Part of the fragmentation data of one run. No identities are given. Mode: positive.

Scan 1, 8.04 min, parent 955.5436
ProductMz,Relative [%]
513.179,11.9
551.191,5.5
555.188,91.9
567.189,5.4
572.191,62.0
573.195,6.7
595.183,8.6
596.211,4.3
609.200,8.8
617.225,13.2
627.209,100.0
645.220,93.3
677.246,50.8
955.546,7.1

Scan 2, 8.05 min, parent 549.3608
ProductMz,Relative [%]
163.073,9.5
177.088,25.7
207.099,23.9
209.115,4.3
218.990,8.9
223.130,14.4
239.125,12.1
253.141,21.5
269.136,7.8
315.177,5.8
369.058,31.1
384.082,100.0
385.089,6.5

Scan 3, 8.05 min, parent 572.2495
ProductMz,Relative [%]
135.044,75.3
165.091,9.6
169.050,5.9
177.055,7.6
186.052,12.0
213.040,29.9
362.100,100.0
363.108,49.7
423.233,7.8
424.236,18.2
509.306,7.9
510.309,87.9

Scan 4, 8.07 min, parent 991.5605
ProductMz,Relative [%]
347.095,31.4
363.090,27.7
463.142,12.4
533.216,10.9
547.236,14.9
681.346,67.3
740.359,26.7
753.367,40.6
767.382,16.5
781.399,12.3
795.411,13.9
809.429,24.7
823.446,21.3
824.455,20.2
853.456,18.5
863.474,22.1
864.483,28.3
881.487,11.0
896.477,16.6
905.487,21.2
973.550,67.3
991.558,100.0

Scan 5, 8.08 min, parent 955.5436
ProductMz,Relative [%]
513.177,10.6
523.166,5.4
551.193,6.3
555.188,89.3
567.190,5.6
572.191,67.8
573.200,6.8
595.183,8.3
609.197,10.5
617.225,9.8
627.209,100.0
645.220,98.8
677.246,49.2
955.537,8.4

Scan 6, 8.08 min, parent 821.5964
ProductMz,Relative [%]
131.107,5.6
177.088,59.9
193.120,100.0
207.099,6.0
209.151,11.6
223.130,61.5
239.162,19.7
309.204,4.5

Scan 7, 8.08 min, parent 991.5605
ProductMz,Relative [%]
347.096,29.1
363.090,26.1
463.144,10.7
519.292,11.0
533.222,17.2
587.270,18.1
681.346,77.3
731.436,12.2
740.361,14.2
753.367,51.5
767.385,19.0
795.415,13.0
809.429,43.8
823.449,13.9
863.478,38.3
864.485,59.0
881.486,20.2
893.489,19.1
896.474,37.2
905.487,31.6
973.550,65.2
991.557,100.0

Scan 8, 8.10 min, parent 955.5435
ProductMz,Relative [%]
513.177,12.5
523.153,5.0
551.193,5.8
555.188,88.8
567.187,5.4
572.191,62.7
573.198,6.5
595.183,7.1
609.198,10.4
617.225,7.9
627.209,100.0
645.220,94.0
677.246,50.2
955.538,6.4

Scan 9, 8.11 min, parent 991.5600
ProductMz,Relative [%]
347.095,15.8
363.090,12.0
519.292,6.3
533.220,8.5
535.164,6.4
547.235,6.3
681.346,48.5
713.335,6.9
740.358,10.7
753.367,21.3
795.414,10.0
809.429,17.2
823.448,10.6
863.477,18.8
864.485,19.8
881.488,7.0
893.491,9.1
896.475,9.9
905.487,100.0
945.516,15.4
973.549,36.6
991.557,72.5

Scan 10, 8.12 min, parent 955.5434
ProductMz,Relative [%]
513.178,12.3
523.168,5.2
551.195,7.3
555.188,89.1
567.189,5.0
572.191,70.2
573.199,7.8
595.183,6.5
609.198,9.0
617.224,6.9
627.209,100.0
645.220,99.3
677.246,48.8
955.543,8.7

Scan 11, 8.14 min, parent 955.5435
ProductMz,Relative [%]
513.177,11.5
523.166,4.1
551.193,6.9
555.188,89.6
567.189,4.8
572.191,65.0
573.199,8.0
595.184,8.2
609.199,9.8
617.227,6.9
627.209,100.0
645.220,98.9
677.246,49.8
955.542,8.2

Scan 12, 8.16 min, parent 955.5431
ProductMz,Relative [%]
513.178,10.4
523.168,4.2
551.191,4.9
555.188,90.8
567.191,5.9
572.191,69.2
573.197,8.7
595.184,7.2
609.199,9.5
617.225,5.2
627.209,97.2
645.220,100.0
677.246,49.3
955.537,8.2

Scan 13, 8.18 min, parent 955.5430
ProductMz,Relative [%]
513.178,10.9
523.154,6.1
551.195,6.4
555.188,87.9
567.189,5.6
572.191,66.3
573.197,7.2
595.183,7.3
609.199,10.5
617.226,5.5
627.209,99.6
645.220,100.0
677.246,48.5
955.539,8.7

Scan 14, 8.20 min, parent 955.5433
ProductMz,Relative [%]
513.177,12.1
523.161,4.0
551.191,5.5
555.188,89.4
567.191,7.5
572.191,70.8
573.197,9.0
595.182,7.0
609.199,11.7
627.209,97.7
645.220,100.0
677.246,53.2
955.542,9.4

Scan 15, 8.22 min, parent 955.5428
ProductMz,Relative [%]
513.179,13.3
523.162,5.2
551.192,5.7
555.188,85.5
567.187,6.0
572.191,71.3
573.196,7.7
595.182,6.7
609.198,11.7
617.224,4.6
627.209,96.8
645.220,100.0
677.246,46.8
955.542,10.6

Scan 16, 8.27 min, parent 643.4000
ProductMz,Relative [%]
135.081,16.2
136.084,4.6
191.107,18.9
192.110,8.7
595.380,100.0

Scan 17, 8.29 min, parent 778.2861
ProductMz,Relative [%]
316.118,5.0
328.118,15.8
329.126,5.4
462.191,40.6
463.199,100.0

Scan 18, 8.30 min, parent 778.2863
ProductMz,Relative [%]
316.118,4.5
328.118,13.2
329.126,4.7
462.191,40.2
463.199,100.0

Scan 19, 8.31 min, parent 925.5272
ProductMz,Relative [%]
147.044,1.3
467.260,6.8
556.196,27.2
569.206,1.7
605.229,2.0
629.224,28.1
747.552,1.3
925.526,100.0

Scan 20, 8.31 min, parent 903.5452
ProductMz,Relative [%]
135.081,6.6
173.096,6.6
177.088,94.1
187.112,6.4
191.107,100.0
193.120,8.5
205.122,13.7
207.099,93.8
223.130,24.8
235.133,6.4
253.141,71.9
283.152,32.9
329.194,48.0
591.296,7.3
635.319,6.5
645.340,31.0
647.359,8.7
657.340,6.7
659.355,6.4
677.365,18.6
689.367,13.4
721.390,12.1

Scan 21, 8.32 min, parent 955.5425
ProductMz,Relative [%]
261.221,4.2
335.258,21.1
336.261,15.0
513.177,6.5
551.193,4.9
555.188,65.0
572.191,45.1
573.198,5.1
595.183,5.0
596.476,5.7
609.198,6.8
614.487,11.0
617.224,4.5
627.209,95.5
645.220,100.0
677.246,62.3
955.544,33.1

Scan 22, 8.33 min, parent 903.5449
ProductMz,Relative [%]
173.096,10.4
177.088,96.4
191.107,100.0
193.120,11.3
205.122,16.8
207.099,95.4
223.130,37.9
235.133,10.2
253.141,87.3
283.152,29.7
329.193,20.4
397.201,6.8
559.268,10.3
561.283,11.9
591.293,9.3
605.307,7.8
635.318,9.5
645.341,25.4
647.354,9.2
677.367,17.2
689.367,14.6
721.392,11.5

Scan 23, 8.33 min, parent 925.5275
ProductMz,Relative [%]
467.259,5.8
556.196,45.1
605.220,2.4
629.225,45.9
647.232,2.7
925.526,100.0

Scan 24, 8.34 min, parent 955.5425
ProductMz,Relative [%]
261.221,7.6
335.258,36.3
336.262,23.8
337.274,4.6
513.177,7.3
555.188,58.4
572.191,42.3
573.199,5.3
596.476,10.1
609.196,6.8
613.481,4.8
614.486,14.4
617.224,4.8
627.209,92.4
645.220,100.0
677.246,59.3
955.543,42.0

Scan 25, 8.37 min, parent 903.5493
ProductMz,Relative [%]
71.050,8.0
173.096,20.6
177.088,100.0
191.107,73.7
193.120,13.1
205.123,10.4
207.099,57.9
223.130,55.2
235.133,24.5
253.141,64.0
283.151,9.8
299.183,8.0
397.201,26.8
543.273,7.0
559.267,30.2
561.283,41.4
575.296,8.7
591.293,30.3
605.307,13.1
607.325,8.5
635.319,10.7
637.337,26.2

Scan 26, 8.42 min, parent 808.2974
ProductMz,Relative [%]
316.118,5.7
328.118,14.0
329.126,6.4
346.129,4.6
462.191,47.9
463.199,100.0

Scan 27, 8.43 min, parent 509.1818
ProductMz,Relative [%]
165.091,22.9
264.138,11.0
345.097,100.0

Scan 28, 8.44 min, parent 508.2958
ProductMz,Relative [%]
190.065,4.2
199.070,7.1
212.096,4.7
221.101,4.0
227.101,17.1
264.138,100.0
273.143,25.5
508.294,23.8

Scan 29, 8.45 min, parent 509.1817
ProductMz,Relative [%]
165.091,21.3
264.138,10.4
345.097,100.0

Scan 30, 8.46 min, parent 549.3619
ProductMz,Relative [%]
59.050,4.4
131.107,5.8
163.073,34.5
177.089,100.0
179.104,8.8
193.120,8.2
207.099,92.3
209.115,8.5
223.130,44.6
239.125,24.3
253.141,86.3
269.135,16.9
283.152,12.0
315.178,15.0
369.225,4.5

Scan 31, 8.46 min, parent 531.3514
ProductMz,Relative [%]
59.050,4.9
131.107,4.3
177.089,100.0
193.120,24.3
207.099,41.1
223.130,47.0
253.141,39.2
299.184,4.2
449.198,6.0

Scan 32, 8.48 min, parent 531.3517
ProductMz,Relative [%]
59.050,5.1
131.107,5.4
177.089,100.0
193.120,22.7
207.099,39.2
223.130,48.2
253.141,37.5

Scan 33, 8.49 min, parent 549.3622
ProductMz,Relative [%]
59.050,4.1
163.073,32.4
177.089,96.8
179.104,8.4
193.120,11.6
207.099,100.0
209.115,10.1
223.130,45.2
239.125,19.3
251.125,4.4
253.141,79.2
269.136,17.1
283.151,12.1
315.179,14.9
369.223,6.4

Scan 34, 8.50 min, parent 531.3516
ProductMz,Relative [%]
59.050,4.2
131.107,4.9
177.089,100.0
193.120,22.7
207.099,38.9
223.131,46.9
253.141,35.5

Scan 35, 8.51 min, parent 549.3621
ProductMz,Relative [%]
131.107,5.6
163.073,37.4
177.089,100.0
179.104,8.5
193.120,11.6
207.099,98.7
209.115,9.9
223.131,42.8
239.125,22.5
251.126,4.7
253.141,82.8
269.136,16.3
283.152,12.3
315.178,10.6
369.225,4.1

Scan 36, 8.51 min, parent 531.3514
ProductMz,Relative [%]
59.050,4.2
177.089,100.0
193.120,24.6
207.099,40.9
223.130,50.1
253.141,34.4

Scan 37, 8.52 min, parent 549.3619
ProductMz,Relative [%]
163.073,34.5
177.089,100.0
179.104,11.7
193.120,10.9
207.099,98.5
209.115,10.4
223.130,45.3
239.125,19.3
251.126,4.0
253.141,80.5
269.136,17.2
283.152,13.2
315.178,13.7
369.225,4.6

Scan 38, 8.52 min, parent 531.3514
ProductMz,Relative [%]
131.107,4.2
177.089,100.0
193.120,25.9
207.099,44.4
223.130,52.4
253.141,38.4

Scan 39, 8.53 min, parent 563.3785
ProductMz,Relative [%]
177.089,92.3
193.120,11.1
207.099,100.0
223.130,49.5
253.141,73.0
283.151,24.0
299.182,5.4
329.193,22.3
369.224,6.1

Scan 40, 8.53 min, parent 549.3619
ProductMz,Relative [%]
131.107,6.5
163.073,33.8
177.089,100.0
179.104,7.6
193.120,8.6
207.099,90.8
209.115,7.9
223.130,48.1
239.125,19.5
253.141,81.3
269.136,17.9
283.151,11.8
315.178,13.5
369.224,6.4

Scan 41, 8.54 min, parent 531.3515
ProductMz,Relative [%]
177.088,100.0
193.120,22.1
207.099,45.9
223.130,49.6
253.141,30.3

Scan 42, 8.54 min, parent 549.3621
ProductMz,Relative [%]
131.107,4.1
163.073,29.2
177.089,95.1
179.104,8.4
193.120,9.9
207.099,100.0
209.115,7.7
223.130,48.4
239.125,26.9
253.141,76.5
253.167,4.3
269.137,12.0
283.151,12.6
315.177,14.2
334.093,8.0
334.135,9.9

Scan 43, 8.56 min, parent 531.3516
ProductMz,Relative [%]
131.107,4.0
177.089,100.0
193.120,25.4
207.099,37.6
223.131,54.6
253.141,33.2
334.116,4.8

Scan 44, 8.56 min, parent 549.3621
ProductMz,Relative [%]
131.107,4.6
163.073,42.7
177.089,100.0
179.104,13.5
193.119,7.9
207.099,89.7
209.115,9.7
223.130,48.0
239.126,24.7
251.125,4.1
253.141,74.8
269.136,11.4
283.152,12.7
315.178,10.3
334.118,13.4
369.227,7.2

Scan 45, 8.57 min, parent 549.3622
ProductMz,Relative [%]
131.107,5.7
163.073,32.5
177.089,100.0
179.105,7.3
193.120,9.6
207.099,85.0
209.115,6.3
223.130,51.2
239.125,26.2
253.141,69.3
269.137,15.1
283.151,14.6
293.174,5.2
315.178,13.2
334.110,13.3
369.226,8.9

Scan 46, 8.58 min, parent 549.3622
ProductMz,Relative [%]
131.107,5.4
163.073,31.7
177.089,100.0
179.104,14.9
193.121,8.9
207.099,98.0
209.115,8.8
223.130,49.3
239.125,24.0
253.141,60.8
269.137,12.0
283.152,11.3
315.177,11.9
334.108,17.2
369.225,6.3

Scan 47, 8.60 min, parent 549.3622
ProductMz,Relative [%]
163.073,37.6
177.089,100.0
179.104,9.3
193.120,10.8
207.099,87.3
209.115,14.0
223.131,41.1
239.127,21.7
253.141,79.2
269.137,16.5
283.151,9.5
285.167,5.3
315.178,11.7
334.111,17.2
369.227,5.1
421.667,4.5

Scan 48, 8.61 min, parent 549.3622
ProductMz,Relative [%]
82.920,4.2
163.073,32.5
177.089,89.0
179.104,12.1
193.120,7.4
207.099,100.0
209.115,10.0
223.130,48.4
239.126,23.2
253.141,79.0
269.136,14.8
283.151,14.3
315.179,15.7
334.115,18.4

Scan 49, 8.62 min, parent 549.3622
ProductMz,Relative [%]
65.949,4.3
91.013,4.3
163.073,34.4
177.089,96.4
179.105,6.0
193.120,10.9
207.099,100.0
209.114,5.6
223.130,41.9
239.125,22.3
241.094,5.6
253.141,76.0
269.135,12.3
283.152,14.8
315.178,9.1
334.109,17.3
532.282,6.5

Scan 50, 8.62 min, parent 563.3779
ProductMz,Relative [%]
177.089,97.5
193.120,10.2
207.099,100.0
223.130,51.2
253.141,71.4
283.152,26.9
299.183,5.4
329.194,21.2
334.101,4.6

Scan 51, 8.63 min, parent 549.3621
ProductMz,Relative [%]
131.107,7.4
163.072,31.0
170.952,6.1
177.088,95.2
179.105,9.5
183.199,5.8
193.119,7.5
207.099,100.0
209.114,8.6
223.131,43.9
239.125,23.8
251.127,8.0
253.141,93.6
269.136,17.2
269.286,6.1
283.151,8.4
303.703,6.4
315.177,9.3
334.092,20.5
334.159,7.3
369.227,12.2
449.132,6.1

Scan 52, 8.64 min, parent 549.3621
ProductMz,Relative [%]
131.106,5.8
163.073,26.2
177.088,96.1
179.104,11.0
193.120,9.7
207.099,100.0
223.130,42.0
236.852,6.2
239.125,20.7
253.141,67.3
269.137,13.9
283.152,15.3
313.735,6.6
315.177,7.5
334.089,11.4
334.128,8.0
486.516,8.4

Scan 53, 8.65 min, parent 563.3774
ProductMz,Relative [%]
131.107,4.4
177.089,91.9
193.120,13.0
207.099,100.0
223.130,47.3
253.141,69.3
283.152,24.0
299.183,4.4
329.193,17.0
334.109,7.3
369.226,4.9

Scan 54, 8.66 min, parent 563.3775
ProductMz,Relative [%]
177.089,97.6
193.119,10.2
207.099,100.0
223.130,49.1
253.141,73.3
283.151,26.1
299.183,4.6
329.193,19.8
334.085,4.0
334.128,7.3

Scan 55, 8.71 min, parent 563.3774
ProductMz,Relative [%]
177.089,93.7
193.120,11.4
207.099,100.0
223.130,52.0
253.141,77.1
283.151,25.4
299.182,4.2
329.194,19.6
334.141,13.8
358.274,4.1

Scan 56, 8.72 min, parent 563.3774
ProductMz,Relative [%]
82.925,4.6
131.107,5.5
177.089,99.9
193.120,9.2
207.099,100.0
223.130,57.1
253.141,76.0
283.152,23.8
299.183,5.6
315.691,4.1
322.187,4.8
329.194,15.5
334.125,10.2
334.164,8.0
369.224,6.9

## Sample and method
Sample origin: Mentha x piperita
Acquired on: Orbitrap Fusion
Sample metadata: setting: botanical garden, adult live plants; material: flower
Study: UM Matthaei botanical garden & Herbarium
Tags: Plant peptides
